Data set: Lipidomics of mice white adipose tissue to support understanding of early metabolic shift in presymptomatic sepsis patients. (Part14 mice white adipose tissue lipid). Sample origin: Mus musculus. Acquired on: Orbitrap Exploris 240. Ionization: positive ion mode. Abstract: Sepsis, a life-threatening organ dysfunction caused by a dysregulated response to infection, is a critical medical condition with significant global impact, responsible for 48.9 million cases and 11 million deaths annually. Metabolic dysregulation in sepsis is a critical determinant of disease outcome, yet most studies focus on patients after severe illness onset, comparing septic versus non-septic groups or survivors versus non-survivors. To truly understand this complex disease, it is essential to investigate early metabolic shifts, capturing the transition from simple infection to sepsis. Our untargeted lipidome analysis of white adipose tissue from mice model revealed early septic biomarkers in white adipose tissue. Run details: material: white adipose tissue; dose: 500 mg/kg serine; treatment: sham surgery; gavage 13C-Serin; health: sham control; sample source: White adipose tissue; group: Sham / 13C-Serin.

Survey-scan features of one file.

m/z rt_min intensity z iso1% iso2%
1162.291 13.12 8.8e5 1 100 -
1121.222 13.12 8.7e5 - - -
1062.253 13.12 8.5e5 - - -
872.311 13.12 7.6e5 - - -
954.264 13.12 7.6e5 - - -
1280.386 13.12 6.3e5 - - -
1177.298 13.12 6.2e5 1 100 62
1056.348 13.12 5.6e5 1 73 -
706.484 13.12 4.1e5 - - -
746.457 13.12 3.8e5 - - -
651.146 13.13 4.2e6 - - -
1310.251 13.13 2.1e6 1 101 107
802.285 13.13 1.3e6 1 68 73
683.482 13.13 8.2e5 1 41 -
389.397 13.13 6.5e5 - - -
468.389 13.13 4.5e5 - - -
728.235 13.13 3.7e5 - - -
652.146 13.14 2.9e6 1 67 -
1073.113 13.16 5.8e6 - - -
225.043 13.16 4.0e6 - - -
388.394 13.16 3.5e6 - - -
774.569 13.16 2.3e6 - - -
285.010 13.17 5.6e6 - - -
268.332 13.17 3.1e6 - - -
445.120 13.17 3.1e6 - - -
227.022 13.17 2.4e6 - - -
268.572 13.17 2.2e6 - - -
268.830 13.17 1.9e6 - - -
415.037 13.17 1.8e6 - - -
1099.320 13.19 6.0e6 - - -
371.101 13.19 5.0e6 - - -
1057.286 13.19 3.6e6 - - -
429.089 13.19 3.5e6 - - -
268.082 13.19 3.1e6 - - -
308.026 13.19 2.8e6 - - -
814.633 13.19 2.7e6 1 52 -
1087.322 13.19 2.4e6 - - -
268.322 13.19 2.3e6 - - -
268.073 13.19 2.0e6 - - -
368.425 13.19 1.7e6 - - -
268.581 13.20 2.7e6 - - -
227.451 13.20 2.0e6 - - -
801.588 13.20 1.8e6 - - -
878.159 13.21 2.7e6 - - -
703.482 13.21 2.1e6 - - -
269.978 13.21 1.6e6 - - -
819.978 13.21 1.1e6 - - -
337.274 13.22 6.2e6 1 30 -
1012.267 13.22 5.7e6 1 90 103
662.571 13.22 5.3e6 1 37 -
1026.282 13.22 3.4e6 1 89 95
1010.252 13.22 2.1e6 - - -
890.317 13.23 1.5e6 - - -
803.590 13.23 1.4e6 - - -
1150.305 13.23 1.3e6 - - -
1088.323 13.23 1.2e6 - - -
389.397 13.23 8.8e5 - - -
624.237 13.24 4.8e6 1 57 -
834.257 13.24 4.1e6 1 54 55
876.305 13.24 2.7e6 1 79 -
681.484 13.24 1.1e6 - - -
1086.322 13.24 1.1e6 - - -
702.568 13.25 2.3e6 - - -
1104.172 13.25 2.2e6 1 94 94
805.592 13.25 1.2e6 - - -
852.625 13.25 8.2e5 - - -
767.898 13.25 7.5e5 - - -
784.579 13.25 7.2e5 - - -
1160.234 13.26 1.8e6 1 115 -
777.572 13.26 1.4e6 - - -
800.672 13.26 9.8e5 - - -
815.976 13.26 9.5e5 - - -
696.649 13.26 9.4e5 - - -
774.571 13.26 8.4e5 - - -
776.575 13.26 8.3e5 - - -
825.357 13.26 7.8e5 - - -
854.501 13.26 6.6e5 - - -
748.440 13.26 6.0e5 - - -
773.653 13.27 2.8e6 1 45 -
790.584 13.27 1.8e6 - - -
952.263 13.27 1.2e6 - - -
954.263 13.27 9.8e5 1 72 -
785.462 13.27 9.4e5 - - -
794.460 13.27 8.5e5 - - -
814.223 13.27 8.2e5 - - -
828.733 13.27 8.0e5 - - -
759.227 13.27 7.9e5 - - -
751.556 13.27 7.7e5 - - -
766.235 13.27 7.2e5 - - -
802.632 13.27 5.3e5 - - -
1296.344 13.28 4.4e6 1 121 -
1016.265 13.28 1.4e6 1 44 -
823.229 13.28 1.2e6 - - -
757.227 13.28 1.1e6 - - -
785.578 13.28 1.1e6 - - -
850.626 13.28 1.1e6 - - -
1238.262 13.28 1.1e6 - - -
1353.408 13.28 9.2e5 1 100 65
792.584 13.28 9.0e5 - - -
792.463 13.28 7.7e5 - - -
762.895 13.28 7.7e5 - - -
756.563 13.28 7.3e5 - - -
1352.405 13.28 6.6e5 - - -
785.329 13.28 6.4e5 - - -
892.657 13.28 6.2e5 - - -
915.674 13.28 5.7e5 - - -
841.619 13.28 5.7e5 - - -
804.970 13.28 4.9e5 - - -
722.528 13.29 1.6e6 - - -
845.121 13.29 1.1e6 - - -
817.727 13.29 1.1e6 - - -
810.599 13.29 1.0e6 - - -
830.486 13.29 9.1e5 - - -
769.345 13.29 9.0e5 - - -
825.107 13.29 8.9e5 2 78 -
759.671 13.29 8.7e5 - - -
797.586 13.29 7.7e5 2 93 -
775.908 13.29 7.5e5 - - -
803.252 13.29 7.4e5 - - -
703.214 13.29 5.4e5 - - -
1222.325 13.30 3.5e6 1 102 101
805.096 13.30 1.1e6 - - -
857.633 13.30 1.1e6 - - -
825.231 13.30 7.2e5 - - -
764.453 13.30 7.1e5 - - -
811.487 13.30 6.9e5 - - -
812.349 13.30 6.7e5 - - -
835.868 13.30 6.6e5 - - -
782.355 13.30 5.8e5 - - -
1148.308 13.30 4.6e5 - - -
1151.298 13.30 4.6e5 - - -
782.576 13.31 1.2e6 - - -
808.722 13.31 1.0e6 - - -
834.115 13.31 9.1e5 - - -
793.587 13.31 8.3e5 - - -
837.616 13.31 8.0e5 - - -
796.087 13.31 7.8e5 2 132 -
835.991 13.31 5.7e5 - - -
667.528 13.33 2.1e6 1 43 -
806.595 13.33 1.0e6 - - -
811.599 13.33 1.0e6 - - -
759.562 13.33 9.6e5 - - -
1313.248 13.33 7.4e5 - - -
774.127 13.33 7.1e5 - - -
1179.193 13.33 6.9e5 1 91 72
766.120 13.33 6.8e5 - - -
950.707 13.33 6.7e5 - - -
844.995 13.33 6.5e5 - - -
983.259 13.34 1.3e6 - - -
605.584 13.34 1.0e6 - - -
805.038 13.34 6.5e5 - - -
832.490 13.34 6.1e5 - - -
843.122 13.34 5.7e5 - - -
776.234 13.35 8.4e5 - - -
815.600 13.35 7.7e5 - - -
787.025 13.35 7.5e5 - - -
777.460 13.35 7.2e5 - - -
813.976 13.35 6.8e5 - - -
756.226 13.35 5.0e5 - - -
782.131 13.35 4.7e5 - - -
893.300 13.36 4.0e6 1 77 46
565.567 13.36 3.0e6 1 43 -
964.302 13.36 2.4e6 1 86 -
950.286 13.36 1.2e6 1 96 91
973.924 13.36 7.8e5 - - -
846.627 13.36 6.6e5 - - -
835.617 13.36 6.1e5 - - -
587.549 13.36 3.8e5 - - -
638.656 13.37 2.1e6 1 40 -
936.269 13.37 1.5e6 1 89 81
1236.263 13.37 9.9e5 - - -
598.541 13.37 9.8e5 - - -
1311.251 13.37 9.5e5 1 126 -
603.496 13.37 8.6e5 - - -
872.644 13.37 8.5e5 - - -
824.280 13.37 8.4e5 3 117 -
1239.263 13.37 8.2e5 1 63 -
985.731 13.37 7.5e5 - - -
808.151 13.37 6.0e5 - - -
1314.251 13.37 5.7e5 - - -
816.045 13.37 5.3e5 - - -
1330.206 13.37 4.3e5 - - -
1051.154 13.38 4.5e6 1 70 41
1050.155 13.38 3.9e6 - - -
1049.153 13.38 3.0e6 - - -
1065.133 13.38 2.5e6 1 98 84
829.679 13.38 2.2e6 1 52 -
1132.275 13.38 2.2e6 1 84 -
802.632 13.38 1.8e6 - - -
1256.187 13.38 1.3e6 1 101 58
848.509 13.38 9.1e5 - - -
775.573 13.38 7.7e5 2 65 -
765.575 13.38 7.6e5 - - -
798.367 13.38 5.7e5 - - -
806.479 13.38 4.8e5 - - -
799.668 13.39 6.3e6 1 49 13
1195.313 13.39 2.7e6 1 51 -
1180.296 13.39 1.0e6 - - -
803.667 13.39 8.1e5 - - -
748.621 13.39 6.7e5 - - -
814.602 13.39 5.8e5 - - -
843.797 13.39 5.8e5 - - -
482.405 13.39 5.0e5 - - -
1086.250 13.40 6.0e6 1 98 96
662.572 13.40 5.2e6 1 43 -
1162.284 13.40 3.5e6 1 99 99
1027.180 13.40 1.9e6 1 90 101
1106.262 13.40 1.9e6 1 45 -
780.591 13.40 1.4e6 1 49 -
939.128 13.40 1.2e6 1 62 -
938.127 13.40 1.2e6 - - -
937.128 13.40 1.1e6 - - -
1071.219 13.40 1.1e6 - - -
794.315 13.40 1.0e6 - - -
795.313 13.40 8.8e5 - - -
683.501 13.40 8.6e5 - - -
1008.747 13.40 8.3e5 - - -
1099.216 13.40 7.5e5 - - -
1070.218 13.40 7.0e5 - - -
803.262 13.40 6.1e5 - - -
833.955 13.40 4.8e5 - - -
1168.280 13.40 4.2e5 - - -
800.268 13.41 1.4e6 1 75 55
804.593 13.41 1.3e6 - - -
1222.249 13.41 1.1e6 1 90 -
785.754 13.41 4.8e5 - - -
817.193 13.42 2.0e6 1 77 75
708.512 13.42 1.7e6 1 54 -
625.560 13.42 1.3e6 - - -
1200.222 13.42 1.3e6 - - -
1150.308 13.42 9.4e5 1 90 -
953.304 13.42 9.1e5 1 80 -
1032.168 13.42 8.2e5 - - -
862.977 13.42 6.5e5 - - -
645.486 13.42 5.1e5 - - -
300.145 13.42 4.5e5 - - -
1043.976 13.42 3.8e5 - - -
1285.452 13.42 3.8e5 - - -
1034.380 13.43 1.6e6 1 87 77
629.512 13.43 1.4e6 1 43 -
1148.310 13.43 8.9e5 - - -
891.212 13.45 1.0e6 1 88 73
972.295 13.45 9.1e5 - - -
801.162 13.45 7.7e5 1 60 74
1024.358 13.45 7.2e5 - - -
1178.195 13.45 6.2e5 1 75 76
1055.384 13.45 4.2e5 - - -
914.237 13.45 4.0e5 - - -
1329.213 13.45 3.9e5 - - -
1055.586 13.45 3.6e5 - - -
882.326 13.46 4.8e5 - - -
1066.990 13.46 4.0e5 - - -
848.272 13.47 6.3e6 - - -
850.272 13.47 4.2e6 1 56 35
685.435 13.47 7.5e5 - - -
834.292 13.47 6.0e5 - - -
774.637 13.47 5.5e5 - - -
728.265 13.47 5.3e5 1 70 -
832.293 13.47 4.8e5 - - -
904.334 13.47 4.1e5 - - -
1010.250 13.48 1.7e6 - - -
1167.280 13.48 8.5e5 - - -
1156.186 13.48 7.8e5 - - -
626.535 13.48 7.3e5 1 51 -
1344.240 13.48 7.2e5 - - -
1066.791 13.48 4.3e5 - - -
905.335 13.48 4.0e5 - - -
1407.205 13.48 3.8e5 - - -
1118.222 13.49 3.8e6 1 92 101
1176.292 13.49 3.2e6 1 94 85
1085.345 13.49 3.2e6 1 101 70
1084.344 13.49 2.6e6 - - -
1011.252 13.49 2.0e6 - - -
877.159 13.49 2.0e6 1 78 65
1140.210 13.49 1.5e6 1 100 92
950.201 13.49 1.0e6 1 73 -
1157.183 13.49 9.2e5 - - -
986.370 13.49 8.6e5 - - -
985.372 13.49 7.7e5 - - -
1025.261 13.49 6.6e5 - - -
1181.293 13.49 5.8e5 - - -
1159.182 13.49 5.7e5 1 64 -
1282.294 13.49 4.2e5 - - -
986.343 13.49 4.0e5 - - -
1405.206 13.49 3.7e5 - - -
802.248 13.50 1.4e6 1 78 62
1174.284 13.50 1.3e6 1 114 -
1347.239 13.50 6.8e5 1 70 -
724.539 13.50 5.3e5 - - -
1148.255 13.50 4.8e5 - - -
1062.254 13.51 1.2e6 - - -
1102.193 13.51 7.3e5 1 99 -
741.195 13.51 7.2e5 - - -
743.193 13.51 3.7e5 - - -
998.290 13.52 4.1e6 1 91 87
624.557 13.52 2.6e6 1 48 -
1284.277 13.52 1.6e6 1 124 -
548.504 13.52 1.1e6 1 25 -
1301.334 13.52 6.4e5 - - -
1268.240 13.52 5.9e5 - - -
834.219 13.52 4.8e5 - - -
1106.186 13.52 4.4e5 - - -
554.176 13.52 4.2e5 - - -
751.560 13.52 3.7e5 - - -
980.333 13.53 6.4e6 1 94 79
818.195 13.53 6.1e6 1 78 47
1250.283 13.53 5.8e6 1 104 -
1253.283 13.53 5.2e6 - - -
945.200 13.53 3.5e6 1 91 74
931.220 13.53 2.8e6 1 56 -
1387.193 13.53 2.6e6 1 102 79
930.223 13.53 2.4e6 - - -
929.224 13.53 1.9e6 - - -
1255.282 13.53 1.7e6 1 60 -
653.555 13.53 1.5e6 - - -
629.512 13.53 1.4e6 1 37 -
1296.342 13.53 1.2e6 1 118 -
1342.335 13.53 1.1e6 1 53 -
1446.157 13.53 1.0e6 1 132 -
1299.344 13.53 1.0e6 - - -
1340.331 13.53 1.0e6 1 79 -
950.286 13.53 8.6e5 - - -
1192.240 13.53 6.0e5 - - -
288.922 13.53 5.0e5 - - -
730.575 13.54 2.3e6 1 56 -
1386.194 13.54 1.7e6 - - -
951.288 13.54 9.9e5 - - -
1059.257 13.55 4.4e6 1 93 57
908.278 13.55 2.9e6 1 64 56
1444.255 13.55 1.1e6 - - -
657.506 13.55 8.7e5 - - -
1009.361 13.56 6.4e6 1 91 49
1008.361 13.56 6.1e6 - - -
967.447 13.56 5.4e6 - - -
889.234 13.56 5.1e6 1 45 67
967.188 13.56 4.7e6 - - -
1058.254 13.56 4.1e6 - - -
1115.318 13.56 2.4e6 1 66 -
969.445 13.56 2.4e6 - - -
1346.241 13.56 1.3e6 - - -
238.099 13.56 1.1e6 - - -
1270.239 13.56 9.6e5 - - -
704.212 13.56 6.8e5 - - -
650.572 13.58 2.2e6 1 38 -
1209.273 13.58 9.7e5 - - -
203.086 13.60 6.2e6 - - -
835.666 13.60 4.6e6 1 47 -
371.101 13.60 3.2e6 - - -
225.043 13.60 3.0e6 - - -
227.447 13.60 1.7e6 - - -
281.051 13.60 1.6e6 - - -
764.574 13.60 1.1e6 - - -
1150.493 13.61 6.2e6 - - -
268.978 13.61 5.9e6 - - -
1148.110 13.61 5.4e6 - - -
1372.361 13.61 5.3e6 1 80 51
1173.338 13.61 5.2e6 - - -
652.551 13.61 5.1e6 1 48 -
1148.541 13.61 4.8e6 - - -
285.010 13.61 4.6e6 - - -
809.651 13.61 3.8e6 - - -
429.089 13.61 3.5e6 - - -
1131.304 13.61 3.2e6 - - -
286.587 13.61 3.1e6 - - -
445.120 13.61 2.8e6 - - -
1370.363 13.61 2.8e6 1 130 -
287.086 13.61 2.5e6 - - -
286.837 13.61 2.4e6 - - -
430.089 13.61 2.0e6 - - -
1160.342 13.61 1.8e6 1 92 -
227.451 13.61 1.7e6 - - -
344.976 13.61 1.5e6 - - -
415.037 13.61 1.4e6 - - -
287.336 13.62 2.0e6 - - -
697.241 13.63 1.4e6 - - -
817.193 13.64 3.4e6 1 80 84
810.653 13.64 2.0e6 - - -
890.235 13.64 1.6e6 - - -
607.470 13.65 4.9e6 - - -
981.333 13.65 3.9e6 1 74 -
1119.224 13.65 3.7e6 1 78 47
1296.343 13.65 2.5e6 1 110 -
971.306 13.65 2.2e6 - - -
1238.267 13.65 9.0e5 - - -
1177.283 13.66 3.6e6 1 94 59
1162.279 13.66 3.5e6 1 102 101
683.523 13.66 3.4e6 1 45 -
1118.225 13.66 2.5e6 - - -
1117.230 13.66 1.7e6 - - -
699.496 13.66 1.3e6 - - -
1025.362 13.66 1.3e6 - - -
1155.186 13.66 1.1e6 1 105 106
955.299 13.66 9.3e5 - - -
1224.248 13.66 8.3e5 - - -
1085.345 13.67 1.4e6 1 76 -
720.614 13.67 1.2e6 - - -
1344.240 13.67 1.1e6 - - -
1084.345 13.67 1.0e6 - - -
734.627 13.67 9.0e5 - - -
1236.265 13.67 8.5e5 - - -
